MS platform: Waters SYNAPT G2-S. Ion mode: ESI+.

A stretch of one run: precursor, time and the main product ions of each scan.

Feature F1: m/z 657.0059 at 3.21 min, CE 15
589.3289;999  625.3193;999  155.0443;978  583.5601;935  234.0566;850  578.6809;850  417.8875;829  538.1658;829  239.1241;808  410.2219;702  479.8163;680  508.8053;659  310.1311;616  120.0811;595

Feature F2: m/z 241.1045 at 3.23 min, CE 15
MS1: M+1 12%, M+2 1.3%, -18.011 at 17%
163.0686;999  154.9664;806  87.9654;774  159.0194;758  175.0742;758  87.0776;660  147.1840;644  161.8836;628  81.9459;596  128.9436;596  233.1121;596  241.1007;564  113.0703;546  158.8938;532

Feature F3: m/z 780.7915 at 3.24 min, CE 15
780.7948;999  750.7728;302  653.1080;255  757.5782;211  318.8310;191  717.7162;181  459.2569;172  751.9446;162  401.7415;156  728.7718;156  552.6202;152  564.2921;133  738.4788;127  601.9987;123

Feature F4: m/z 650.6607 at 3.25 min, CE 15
383.7229;999  482.7446;905  444.7350;874  134.0446;718  401.7393;687  576.2713;677  647.6384;677  83.0590;656  136.0760;552  637.6696;552  644.3386;552  529.2394;541  624.8359;541  393.2349;531

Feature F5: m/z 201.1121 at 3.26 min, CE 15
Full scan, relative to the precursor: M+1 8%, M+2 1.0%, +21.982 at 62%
72.9359;999  61.0790;871  194.8682;705  113.8699;653  72.9394;634  140.9598;599  69.0697;435  196.8671;435  140.9085;408

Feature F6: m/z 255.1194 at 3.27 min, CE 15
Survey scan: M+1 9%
171.8545;999  213.8906;702  132.9082;640  80.9497;624  137.8726;520  198.9329;520  197.1074;507  180.8635;468  189.8637;468  132.9026;465  149.9061;455  169.8620;455  96.0784;442  120.9536;429

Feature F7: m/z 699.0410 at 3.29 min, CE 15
699.0362;999  668.3516;278  678.8923;272  696.5701;241  690.8890;223  644.8958;220  693.6963;217  241.0568;211  346.1697;211  475.7641;208  276.8722;205  591.6038;205  391.4413;192  471.8630;189

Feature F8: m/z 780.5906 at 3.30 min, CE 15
780.5884;999  565.6465;537  771.3190;530  448.3132;515  320.6755;462  663.5430;409  337.1171;401  769.3231;363  687.7706;326  653.3483;318  565.2611;310  632.0541;303  280.2592;295  668.3360;295

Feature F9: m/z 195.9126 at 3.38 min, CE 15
113.9845;999  120.9560;634  155.0043;634  94.1211;560  148.0211;560  155.0860;560  72.9612;366  113.9376;341

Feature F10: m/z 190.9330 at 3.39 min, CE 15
135.0423;999  107.0499;777  134.8942;712  119.0540;599  88.9512;437  133.9884;437  121.0331;308  150.9243;291  116.0662;259

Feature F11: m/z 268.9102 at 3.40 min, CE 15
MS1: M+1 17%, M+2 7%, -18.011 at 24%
150.9143;999  211.8824;759  167.0629;592  167.0351;555  192.1260;555  155.8577;547  173.8685;537  102.9670;518  137.0569;518  196.8833;518  211.8306;518  212.8876;518  226.9236;500  134.0296;481

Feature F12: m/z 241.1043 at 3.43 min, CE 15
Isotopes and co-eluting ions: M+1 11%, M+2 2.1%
199.9961;999  63.9661;954  148.0709;924  130.9517;850  241.1072;716  199.8469;701  135.8292;686  230.7583;671  186.8787;581  162.8898;567  157.8225;552  185.0575;552  115.0564;492  157.8973;477

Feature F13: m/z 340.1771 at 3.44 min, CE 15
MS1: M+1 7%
340.1798;999  303.1628;568  138.9317;531  257.0692;284  123.8703;259  208.9024;210  186.8880;191  235.2457;173  273.8567;173  292.8745;167  282.7931;160  290.8024;160  192.9782;148  170.0062;148

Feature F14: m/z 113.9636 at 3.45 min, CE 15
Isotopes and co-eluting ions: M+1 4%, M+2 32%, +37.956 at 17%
84.7028;999  86.8595;322  90.5687;254

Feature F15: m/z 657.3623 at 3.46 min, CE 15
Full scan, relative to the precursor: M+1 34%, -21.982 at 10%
657.3641;999

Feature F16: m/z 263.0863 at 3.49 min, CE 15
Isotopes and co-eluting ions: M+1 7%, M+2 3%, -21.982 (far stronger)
156.8884;999  133.9114;960  126.9661;592  170.8842;438  132.9040;429  205.8669;369  263.0858;369  190.9344;361  73.9901;338  154.8946;330  159.0714;315  151.9217;307  107.0588;277  222.2077;269

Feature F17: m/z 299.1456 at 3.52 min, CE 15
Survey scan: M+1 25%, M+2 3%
299.1471;999  184.9895;201  230.8784;136  222.1813;112  231.8282;102  164.9999;97  197.9936;89  128.8742;86  202.8647;86  209.8689;78  265.8530;76  150.0677;70  220.8837;70  105.0713;68

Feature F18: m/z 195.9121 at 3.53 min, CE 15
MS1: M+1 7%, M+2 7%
73.9410;999  170.0632;493  89.9394;467  120.9520;428  118.9192;337  125.0548;337  156.9726;337  100.9586;324  138.9664;295  113.9639;285  124.9033;257  82.0732;234  109.9759;208  72.0934;195

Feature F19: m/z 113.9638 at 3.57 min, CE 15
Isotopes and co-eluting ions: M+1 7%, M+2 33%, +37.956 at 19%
90.9007;999  53.9849;777  107.8913;745  91.0975;491  71.0112;427  79.1099;349  83.9108;349  65.9214;333  96.0846;301  58.0873;254  69.0416;238  58.9274;222  106.9380;222

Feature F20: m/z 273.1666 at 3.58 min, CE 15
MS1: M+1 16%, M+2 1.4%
273.1647;999  209.9525;208  142.9808;192  94.0642;179  132.9038;166  207.8960;160  156.2013;144  183.8055;125  181.0904;118  192.9371;109  150.1019;83  165.0027;77  237.0256;74  78.0952;70

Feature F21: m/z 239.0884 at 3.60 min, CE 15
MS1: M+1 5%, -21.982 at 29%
197.9276;999  156.8910;929  219.8698;896  182.0903;672  233.9811;620  156.8955;604  158.8874;517  160.8795;465  152.9104;413  135.9115;396  151.9032;379  156.9070;379  117.0679;362  139.8877;362

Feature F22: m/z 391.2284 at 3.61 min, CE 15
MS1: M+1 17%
391.2277;999  230.8801;88  310.8050;88  252.8751;81  269.3124;68  250.8393;63  236.0063;58  232.8319;56  150.9176;46  331.1766;46  245.7214;45  150.0297;41  312.1755;41  314.7867;41

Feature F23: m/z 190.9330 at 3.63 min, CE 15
178.7884;999  140.0956;923  107.0477;908  181.1581;716  135.9150;659  68.0874;584  107.0518;550  152.9055;543  117.0828;528  146.1393;528  180.1058;528  159.8687;509  163.8761;471  160.1114;452

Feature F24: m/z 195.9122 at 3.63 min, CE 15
182.0488;999  115.9660;333  113.9623;290  190.0491;255  138.9665;248  128.8489;213  150.0179;170  120.9519;156  87.0977;155  107.0498;135  114.0648;133  135.9455;132  76.9316;120  109.9570;118

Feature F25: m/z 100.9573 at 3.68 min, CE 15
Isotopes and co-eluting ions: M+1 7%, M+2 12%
65.4256;999

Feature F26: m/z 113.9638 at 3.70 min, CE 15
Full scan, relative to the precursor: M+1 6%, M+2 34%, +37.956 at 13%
67.5767;999  112.1627;830  78.7252;541  54.3315;505  84.5117;505  93.5482;481  108.4116;481  69.3356;469  78.3863;469  85.1059;469  72.9376;457  70.4337;409  108.6667;373  108.2448;313

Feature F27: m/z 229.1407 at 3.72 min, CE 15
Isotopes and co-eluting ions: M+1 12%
132.9047;999  168.9202;387  130.9073;365  132.9097;236  150.9174;211  191.9428;202  212.1051;202  117.0557;194  132.0802;176  134.9402;176  204.1020;176  229.1412;167  130.9020;154  146.9250;150

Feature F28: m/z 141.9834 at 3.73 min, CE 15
100.9567;999  132.6832;757  98.9631;515  74.7963;424

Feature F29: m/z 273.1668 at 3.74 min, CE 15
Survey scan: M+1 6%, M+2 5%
114.1166;999  147.8856;966  119.0063;733  165.9222;699  245.8425;682  175.9085;666  150.9176;599  148.9071;566  236.8290;533  210.8814;498  217.9344;466  76.9349;450  191.8867;450  194.0425;400

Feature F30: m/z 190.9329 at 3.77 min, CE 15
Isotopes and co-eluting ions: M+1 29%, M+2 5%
134.0319;999  91.9894;935  140.0715;808  134.8922;680  132.9023;617  107.0519;595  70.9414;446  77.0404;383  106.0639;383  111.9676;361  109.9673;298

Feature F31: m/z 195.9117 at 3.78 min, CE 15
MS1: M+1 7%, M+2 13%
138.9468;999  115.9650;622  108.9459;551  140.9180;413  73.0987;344  122.9496;342  120.9541;327  142.9054;327  193.0745;310  154.0779;276  115.9614;179

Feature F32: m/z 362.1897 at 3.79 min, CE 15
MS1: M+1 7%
362.1917;999  333.9961;405  182.0616;307  248.8304;300  201.0521;255  215.8166;255  207.8884;248  200.0771;242  206.0031;229  201.8863;222  207.9748;202  236.8571;202  99.9063;189  301.1420;183

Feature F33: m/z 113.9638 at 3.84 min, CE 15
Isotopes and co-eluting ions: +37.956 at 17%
111.0840;999  97.0384;724  74.0632;512  106.1269;439  85.0706;366  66.0022;341  92.9277;341  95.0582;341

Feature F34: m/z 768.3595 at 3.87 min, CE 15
768.3503;999  768.3629;930  303.1410;415  588.7800;287  437.6792;247  604.3076;238  686.3209;234  136.0780;221  723.5248;216  238.1583;203  561.2852;199  378.1417;194  596.2697;194  676.2354;190

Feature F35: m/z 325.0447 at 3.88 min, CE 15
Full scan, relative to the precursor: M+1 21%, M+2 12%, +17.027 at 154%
209.8711;999  209.8761;430  227.8837;250  245.8920;169  204.9482;142  208.9677;126  115.9639;110  70.0295;84  180.0376;78  215.1544;72  236.0443;70  250.9010;70  227.8922;67  210.8835;66

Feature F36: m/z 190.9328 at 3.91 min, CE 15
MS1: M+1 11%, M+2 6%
132.9056;999  107.0461;902  119.9918;806  66.0204;709  165.0349;580  115.9694;548  149.0903;483  174.1807;483

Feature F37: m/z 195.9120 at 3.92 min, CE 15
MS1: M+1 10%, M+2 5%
115.9634;999  138.9653;810  82.0667;603  182.0851;603  121.9290;586  113.9598;482  114.9648;465  72.9377;433  140.0481;393  118.1517;379  72.9328;325  111.0932;276  134.9666;258

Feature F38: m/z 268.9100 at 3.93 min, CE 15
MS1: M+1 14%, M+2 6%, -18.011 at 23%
166.9360;999  201.0209;790  168.9066;743  149.9057;674  139.8619;668  182.0802;651  189.0385;651  184.8614;627  208.8640;627  249.8227;627  134.1296;581  210.8840;581  198.9281;534  243.0634;534

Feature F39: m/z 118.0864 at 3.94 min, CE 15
59.0751;999  118.0850;440

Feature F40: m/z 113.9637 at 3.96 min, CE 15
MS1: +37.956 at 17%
70.0147;999  103.9760;454  51.9466;386  52.0390;386  65.9558;340  108.8711;340

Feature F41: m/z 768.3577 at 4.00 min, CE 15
768.3530;999  768.3665;785  718.3143;389  285.1359;375  759.3538;362  589.3000;349  554.2609;329  765.3475;296  377.4196;283  374.1673;277  562.2183;250  764.3718;244  303.1375;224  355.1614;217

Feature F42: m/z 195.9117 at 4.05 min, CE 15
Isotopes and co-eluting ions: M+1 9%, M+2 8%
120.9530;999  72.9365;519  96.9615;393  158.9565;393  156.9634;375  180.0449;375  110.0734;358  113.9627;358  104.0417;286

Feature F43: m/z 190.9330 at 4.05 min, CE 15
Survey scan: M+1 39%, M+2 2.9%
96.0310;999  76.9525;935  165.0208;935  144.8726;893  111.9682;638  108.0664;617  134.1071;489  70.0554;446  85.9448;404  163.8131;383  107.0476;381  151.0556;361  153.0259;298

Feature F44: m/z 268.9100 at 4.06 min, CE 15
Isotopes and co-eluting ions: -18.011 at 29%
168.9340;999  188.9149;661  210.8841;602  59.9191;529  172.8626;514  167.9297;470  200.8948;470  254.1359;470  113.9654;455  133.9601;426  180.1543;426  63.9196;397  198.9312;382  150.9203;375

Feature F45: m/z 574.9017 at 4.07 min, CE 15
136.0751;999  504.2903;643  507.6523;617  555.7054;443  196.1094;391  418.2713;391  457.7143;382  140.0662;330  563.2861;330  367.2565;313  418.7349;295  467.0856;287  287.7985;278  297.0750;278

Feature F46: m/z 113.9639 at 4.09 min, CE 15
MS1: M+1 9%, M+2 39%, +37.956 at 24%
62.0793;999  68.9203;853  105.0946;779  85.9288;682  77.0846;575  100.8770;560  92.8582;551  90.8618;463  96.9592;366  51.0207;341  90.0047;341

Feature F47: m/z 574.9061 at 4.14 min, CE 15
194.0815;999  319.9366;938  72.0785;661  402.7506;645  418.7347;599  136.0746;596  270.0569;584  298.1508;584  73.9669;553  452.2242;538  117.1053;507  232.1328;492  337.8494;492  426.2169;446

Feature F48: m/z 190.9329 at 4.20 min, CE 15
132.9073;999  161.1234;820  107.0498;699  112.9576;343  104.9571;293  82.9290;224

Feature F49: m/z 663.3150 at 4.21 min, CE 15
563.3356;999  614.2839;950  429.2053;901  524.7493;868  480.0456;835  529.1705;737  467.1796;639  580.2554;622  380.6959;590  110.0715;557  532.2216;557  634.9874;508  638.2896;459  645.7153;459

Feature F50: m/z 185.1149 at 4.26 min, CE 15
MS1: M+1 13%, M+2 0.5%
98.9618;999  156.0783;917  158.1032;888  100.9590;773  102.9562;695  143.0736;695  167.9784;657  84.9604;579  167.9646;579  60.0305;541  115.0555;541

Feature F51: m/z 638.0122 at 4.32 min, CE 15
270.1410;999  632.3555;936  568.2965;904  263.1260;888  463.2383;888  529.5166;793  473.6638;714  425.2514;682  492.8290;682  236.1731;650  129.1026;618  168.8256;618  83.0670;571  153.8027;571

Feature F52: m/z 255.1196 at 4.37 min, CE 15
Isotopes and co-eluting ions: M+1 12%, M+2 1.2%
173.8720;999  251.0565;641  70.9891;578  192.8526;568  215.8838;559  75.0173;504  144.9157;495  121.9796;477  75.0878;467  190.8904;449  227.1507;449  247.0981;449  132.1171;385  134.9055;376

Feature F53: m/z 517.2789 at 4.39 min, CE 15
500.1717;999  419.2442;990  181.0572;609  170.0590;597  223.1492;522  453.7516;468  332.2032;457  350.2153;457  185.0164;435  320.6660;435  387.0473;435  442.1259;435  392.8838;424  442.7628;391

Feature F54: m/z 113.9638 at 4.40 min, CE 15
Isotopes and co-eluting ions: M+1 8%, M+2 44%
91.0556;999  59.5406;425

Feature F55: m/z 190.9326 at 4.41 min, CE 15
108.0500;999  107.0463;928  150.9133;928  151.0074;928  109.9569;892  133.0399;856  132.0814;785  135.0448;785  129.8943;535  137.9792;535  148.9888;535

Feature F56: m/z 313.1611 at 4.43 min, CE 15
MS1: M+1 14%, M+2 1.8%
313.1610;999  291.2911;18  209.0489;17  254.2049;16  227.0586;15  157.0183;15  273.8348;15  102.1159;14  153.1413;14  287.1753;13  144.9395;13  111.8695;12  165.7980;11  64.0755;11

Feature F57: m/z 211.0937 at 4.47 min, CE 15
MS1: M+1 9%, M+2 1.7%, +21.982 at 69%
124.9691;999  153.0523;839  170.9975;739  192.0398;699  141.0228;679  110.9875;639  125.9944;480  124.9913;380  130.9576;340  151.0011;300

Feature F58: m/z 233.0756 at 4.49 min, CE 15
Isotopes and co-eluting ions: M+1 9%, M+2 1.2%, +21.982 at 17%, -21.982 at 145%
150.9146;999  233.0758;961  149.9069;769  132.9028;497  177.1137;407  188.0468;396  150.1077;362  167.9182;362  150.0486;317  84.0369;289  147.9939;271  134.8962;249  153.1098;249  133.0202;215

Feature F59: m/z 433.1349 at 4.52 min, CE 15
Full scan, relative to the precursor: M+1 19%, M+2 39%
156.9803;999  228.0246;470  313.2166;460  300.9181;450  363.9464;430  422.0192;430  247.0212;400  396.6652;400  190.9433;370  206.8760;339  281.9851;330  158.9942;320  212.9493;320  227.0170;320

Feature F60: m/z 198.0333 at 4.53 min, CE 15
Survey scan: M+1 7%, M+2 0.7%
120.9545;999  78.9962;970  127.9015;676  115.9647;646  114.0576;617  128.0318;617  113.9625;558  72.9376;529  138.9621;529  87.0431;470  96.9609;470

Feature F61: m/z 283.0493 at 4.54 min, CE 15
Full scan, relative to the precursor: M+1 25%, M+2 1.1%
209.8737;999  209.8672;523  109.9825;459  192.8710;367  136.9897;342  174.9823;335  127.9925;324  152.9027;312  155.9888;287  84.9586;269  209.0445;269  110.9911;257  168.9932;245  172.8624;245

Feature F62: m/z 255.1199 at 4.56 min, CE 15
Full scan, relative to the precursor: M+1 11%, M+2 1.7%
255.1203;999  131.8656;151  67.9070;122  90.0782;118  215.8879;111  231.9426;111  126.1441;106  171.8525;101  174.0767;94  139.8618;89  115.9619;87  169.1389;85  92.9091;82  123.1382;82

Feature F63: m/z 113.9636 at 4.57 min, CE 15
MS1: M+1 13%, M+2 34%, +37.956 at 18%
106.9067;999  61.9282;571  84.6089;563  92.4080;560  110.7562;428

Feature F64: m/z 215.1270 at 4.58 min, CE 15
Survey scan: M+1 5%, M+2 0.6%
100.9327;999  136.9335;884  176.8974;749  111.0436;557  55.0524;500  130.9416;461  155.8629;461  59.0515;442  141.9451;442  122.0279;423  190.0625;403  152.8513;378  130.9227;365  85.0550;327

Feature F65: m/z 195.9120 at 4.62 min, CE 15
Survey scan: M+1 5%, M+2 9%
96.9609;999  161.1983;790  72.9384;467  82.0137;419  138.9628;387  138.9512;370  136.0498;338  135.8989;306  136.8954;306  167.0053;306  74.9381;258  113.9656;226

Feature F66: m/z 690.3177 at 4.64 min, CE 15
434.7412;999  496.2411;870  356.1831;817  181.0578;687  226.1199;665  115.0857;601  355.7502;591  136.0759;580  389.2304;580  609.6352;580  406.1187;559  406.1285;557  173.7949;537  347.1159;537

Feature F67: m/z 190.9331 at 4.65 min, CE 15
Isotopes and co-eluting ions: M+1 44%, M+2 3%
133.0156;999  132.9047;881  70.9431;874  71.0398;764  135.0424;764  165.9168;676  76.9647;411

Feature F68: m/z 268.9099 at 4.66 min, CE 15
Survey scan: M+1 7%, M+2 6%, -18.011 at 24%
110.9905;999  164.8722;859  153.0213;806  82.9579;754  187.8825;683  209.9779;683  211.0048;683  161.0415;648  241.9718;596  165.0166;561  208.9902;543  164.9226;526  130.0640;508  134.8975;491

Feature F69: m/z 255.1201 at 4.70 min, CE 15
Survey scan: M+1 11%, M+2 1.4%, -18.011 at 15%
198.9317;999  195.0335;570  172.8613;560  139.8618;430  131.9417;401  139.8671;401  181.8228;401  253.1931;401  155.8590;392  132.9026;381  149.9045;356  115.9890;336  67.9785;327  240.8040;327

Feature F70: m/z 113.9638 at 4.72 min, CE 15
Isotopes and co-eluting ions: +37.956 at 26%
92.0432;999

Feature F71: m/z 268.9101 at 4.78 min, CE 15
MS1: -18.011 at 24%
123.8844;999  77.9441;916  263.1218;598  176.1302;484  152.9438;431  237.9596;424  134.0956;416  115.8923;356  188.8634;348  135.0640;333  224.9888;333  202.7899;325  226.8885;310  151.9422;303

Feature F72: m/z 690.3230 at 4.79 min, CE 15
95.0863;999  182.9630;854  185.0446;745  318.1495;726  380.8163;636  281.2014;599  687.2663;599  498.0904;581  109.8896;563  188.1063;563  400.9218;563  465.8910;545  182.0824;527  385.1158;527

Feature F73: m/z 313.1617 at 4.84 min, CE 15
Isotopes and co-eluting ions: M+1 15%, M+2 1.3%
313.1607;999  230.0594;205  304.1134;133  255.8828;121  252.9060;92  295.3510;90  278.9821;88  298.2029;84  168.1172;80  144.1292;76  247.2380;76  295.1489;76  306.7560;72  159.1343;70

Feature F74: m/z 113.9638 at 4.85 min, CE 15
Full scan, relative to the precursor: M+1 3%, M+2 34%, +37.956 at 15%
62.0612;999

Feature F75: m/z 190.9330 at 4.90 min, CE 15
115.0646;999  122.0836;702  80.0081;689  101.9035;676  130.9744;563  131.9466;563  164.9887;492  134.9048;478  132.9095;450  174.0073;450  162.9097;436  64.0968;408  146.0628;394  180.9957;380

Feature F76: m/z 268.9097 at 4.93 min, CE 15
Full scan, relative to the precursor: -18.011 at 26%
132.9047;999  227.1261;792  158.8905;758  155.8574;723  170.1829;706  198.9286;697  109.0764;689  239.1199;672  139.8622;637  129.8717;620  213.1373;568  171.0966;551  240.0507;517  161.0341;500

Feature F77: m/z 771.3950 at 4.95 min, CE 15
306.8619;999  718.3170;968  719.3182;938  755.0211;815  278.0177;753  417.1299;722  368.1002;707  70.0275;658  703.6574;645  233.0883;615  334.0608;615  102.0534;599  482.5345;538  695.2125;522

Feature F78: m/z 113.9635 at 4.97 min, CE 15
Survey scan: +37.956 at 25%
97.1206;999  99.1363;749  78.0662;724  88.9331;674  64.9576;500  67.0777;500  109.1160;425  70.9385;400  95.9096;375

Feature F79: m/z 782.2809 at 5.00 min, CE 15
782.2822;999  536.8362;749  596.2543;565  730.8336;521  368.1880;413  466.4825;391  459.2539;369  324.8788;348  421.2052;337  626.5005;337  356.8405;326  511.1864;315  615.1917;315  305.9560;304

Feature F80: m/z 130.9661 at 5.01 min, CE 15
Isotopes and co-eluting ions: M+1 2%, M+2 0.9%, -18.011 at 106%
119.0740;999  95.9555;861  102.9539;861  52.9193;586  126.9610;517

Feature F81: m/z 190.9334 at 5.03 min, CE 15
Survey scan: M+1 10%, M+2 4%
107.0520;999  150.9931;435  69.9012;369  114.9476;369  78.9778;324  108.0357;324  170.9265;313  107.0477;288  93.8570;266  88.0489;257  107.0942;257  96.0056;246  70.9427;223  106.9748;212

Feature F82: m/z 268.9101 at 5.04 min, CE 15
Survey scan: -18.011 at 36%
155.8624;999  210.8802;916  187.0358;899  256.0894;881  198.9300;863  258.8121;634  260.7349;581  148.9134;528  173.8712;528  249.8738;509  81.0015;488  175.9180;423  210.1076;423  227.1418;423

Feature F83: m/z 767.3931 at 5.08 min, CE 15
414.8148;999  532.9273;919  134.1802;719  683.3697;679  727.4843;679  373.1877;639  588.6777;599  187.0690;559  520.1608;559  568.2627;559  604.6381;559  499.2923;539  635.6803;539  634.7311;519

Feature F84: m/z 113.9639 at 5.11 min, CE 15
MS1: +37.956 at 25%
100.8582;999  100.9470;710  78.0079;577  98.0638;548  106.9967;400  55.9421;355  100.1186;311

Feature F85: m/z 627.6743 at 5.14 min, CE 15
122.0694;999  237.1301;963  575.7407;963  627.6718;963  491.7406;890  552.6113;672  314.1028;618  129.1722;616  568.8017;599  594.6622;581  164.1167;545  409.7672;527  562.2294;509  574.2469;509

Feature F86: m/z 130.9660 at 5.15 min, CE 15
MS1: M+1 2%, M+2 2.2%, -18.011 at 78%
124.9664;999

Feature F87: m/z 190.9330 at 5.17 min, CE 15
132.9332;999  131.8814;790  118.1120;774  84.0627;677  135.0449;644  153.1922;644  107.0462;628  151.9233;628  135.0195;532  91.0517;467  132.9529;435  82.8989;419  112.8729;415  90.0435;322

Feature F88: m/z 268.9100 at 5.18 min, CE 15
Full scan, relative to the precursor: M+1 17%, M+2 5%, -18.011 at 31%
212.0203;999  264.0464;986  146.1002;726  157.8884;649  67.9347;610  142.0676;426  149.9030;376  209.8702;337  228.1237;337  134.0199;311  246.2707;298  81.9505;297  154.8821;285  166.1856;285

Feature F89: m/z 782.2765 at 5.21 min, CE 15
232.1167;999  645.0771;916  651.1097;888  660.7018;860  547.6991;833  604.6541;833  432.2889;805  694.2452;777  744.8969;777  541.5776;749  763.1052;666  462.1059;638  484.9272;638  548.1547;638

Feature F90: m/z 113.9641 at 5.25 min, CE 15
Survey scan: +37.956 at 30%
82.0782;999  107.0422;708  109.0331;508  110.0235;469  69.9051;400  86.0283;291

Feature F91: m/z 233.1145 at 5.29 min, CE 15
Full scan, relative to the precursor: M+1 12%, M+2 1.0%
132.9032;999  150.9122;284  133.9118;222  133.9028;212  149.9071;206  167.9152;193  156.9179;167  130.9074;161  150.9175;134  136.8921;131  134.8967;122  128.9091;119  145.0168;107  177.9773;107
